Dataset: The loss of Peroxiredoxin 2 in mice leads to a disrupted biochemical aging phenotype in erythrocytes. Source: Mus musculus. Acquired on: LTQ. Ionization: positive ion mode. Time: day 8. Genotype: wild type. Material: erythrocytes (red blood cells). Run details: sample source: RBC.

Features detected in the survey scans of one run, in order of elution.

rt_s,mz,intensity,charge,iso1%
348,673.9,1.1e4,-,-
349,453.3,5.6e4,-,-
349,174.2,4.0e4,-,-
349,825.3,3.8e4,-,-
349,278.3,3.5e4,-,-
349,586.8,3.3e4,-,-
349,856.5,2.8e4,-,-
349,722.4,2.7e4,-,-
349,104.2,2.5e4,-,-
349,859.7,2.2e4,-,-
349,512.2,1.9e4,-,-
349,471.5,1.6e4,-,-
349,866.4,1.5e4,-,-
349,505.6,1.4e4,-,-
349,513.3,1.3e4,-,-
349,895.6,1.2e4,-,-
349,534.2,1.2e4,-,-
349,409.3,6.6e4,-,-
349,868.3,6.2e4,1,54
349,313.3,3.3e4,-,-
349,608.4,2.9e4,-,-
349,259.2,2.4e4,-,-
349,303.4,2.3e4,-,-
349,635.8,2.1e4,-,-
349,311.3,1.9e4,-,-
349,290.2,1.8e4,-,-
349,520.4,1.6e4,-,-
349,247.1,1.5e4,-,-
349,132.2,1.4e4,-,-
349,296.2,1.4e4,-,-
349,119.0,1.4e4,-,-
349,747.1,1.1e4,-,-
349,180.1,6.5e4,-,-
349,850.6,2.8e4,-,-
349,575.9,2.1e4,-,-
349,460.4,1.5e4,-,-
349,115.2,1.3e4,-,-
350,501.8,5.0e4,-,-
350,870.7,4.1e4,-,-
350,538.2,3.0e4,-,-
350,216.3,2.5e4,-,-
350,851.9,2.2e4,-,-
350,289.2,1.6e4,-,-
350,778.5,1.3e4,-,-
350,116.2,1.3e4,-,-
350,428.0,8.8e4,-,-
350,375.3,7.6e4,1,40
350,433.3,6.9e4,-,-
350,369.5,4.4e4,-,-
350,853.4,4.3e4,-,-
350,447.2,4.1e4,-,-
350,900.0,3.7e4,1,47
350,301.2,3.4e4,-,-
350,873.6,3.3e4,-,-
350,680.6,2.9e4,-,-
350,774.4,2.9e4,-,-
350,673.1,2.8e4,-,-
350,345.2,2.8e4,-,-
350,735.4,2.6e4,-,-
350,793.6,2.6e4,-,-
350,843.7,2.5e4,-,-
350,816.6,2.5e4,-,-
350,878.7,2.3e4,-,-
350,532.3,2.2e4,-,-
350,352.1,1.6e4,-,-
350,265.3,1.6e4,-,-
351,210.1,5.3e4,-,-
351,763.5,3.8e4,-,-
351,768.8,3.3e4,-,-
351,158.2,2.0e4,-,-
351,689.2,1.8e4,-,-
351,333.2,1.7e4,-,-
351,537.4,1.7e4,-,-
351,143.1,1.7e4,-,-
351,248.1,1.5e4,-,-
351,530.2,1.5e4,-,-
351,261.3,1.3e4,-,-
351,234.1,5.0e4,-,-
351,764.5,3.7e4,-,-
351,390.4,2.6e4,-,-
351,178.1,2.5e4,-,-
351,598.4,2.1e4,-,-
351,713.8,1.6e4,-,-
351,477.9,6.3e4,1,47
351,149.0,5.8e4,-,-
351,129.1,5.6e4,-,-
351,604.5,4.9e4,-,-
351,734.1,4.5e4,-,-
351,646.5,3.6e4,1,56
351,240.2,3.1e4,-,-
351,357.3,3.1e4,-,-
351,328.2,2.9e4,-,-
351,667.4,2.9e4,-,-
351,227.2,2.5e4,-,-
351,756.6,2.4e4,-,-
351,720.2,2.2e4,-,-
351,276.0,2.0e4,-,-
351,319.2,2.0e4,-,-
351,192.1,1.6e4,-,-
351,615.4,1.4e4,-,-
